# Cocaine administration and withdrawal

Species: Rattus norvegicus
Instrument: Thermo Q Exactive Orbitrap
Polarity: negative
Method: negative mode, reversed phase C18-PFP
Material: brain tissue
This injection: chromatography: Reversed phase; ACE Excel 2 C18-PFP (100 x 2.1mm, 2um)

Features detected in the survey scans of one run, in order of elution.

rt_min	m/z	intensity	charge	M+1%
5.34	529.9	1.4e5	-	-
5.34	365.7	6.6e4	-	-
5.34	350.9	5.2e4	-	-
5.34	364.2	3.9e4	-	-
5.34	253.2	7.7e7	1	18
5.34	506.1	1.9e6	-	-
5.34	299.0	2.0e5	-	-
5.34	585.0	7.0e4	-	-
5.34	599.3	5.4e4	-	-
5.34	952.4	5.0e4	-	-
5.34	612.4	4.9e4	-	-
5.34	293.2	4.4e4	-	-
5.34	895.2	3.9e4	-	-
5.35	241.2	3.9e6	1	16
5.35	619.3	1.6e6	1	31
5.35	494.9	4.3e5	1	24
5.35	520.3	1.9e5	-	-
5.35	495.8	8.8e4	-	-
5.35	663.0	4.0e4	-	-
5.35	698.6	3.8e4	-	-
5.36	595.3	2.5e6	1	30
5.36	235.2	5.6e4	-	-
5.37	882.0	7.3e4	-	-
5.37	411.0	3.9e4	-	-
5.37	315.3	3.9e4	-	-
5.37	327.2	2.8e6	1	23
5.37	481.4	8.2e5	1	31
5.37	581.5	2.4e5	-	-
5.37	630.6	2.0e5	-	-
5.37	585.0	1.1e5	-	-
5.37	532.7	9.4e4	-	-
5.37	655.3	5.0e4	-	-
5.37	634.8	4.9e4	-	-
5.37	831.4	4.8e4	-	-
5.38	279.3	5.7e7	1	18
5.38	303.2	2.2e7	1	23
5.38	558.9	5.9e6	1	31
5.38	606.9	9.3e5	-	-
5.38	339.3	2.4e5	1	37
5.38	556.9	1.6e5	-	-
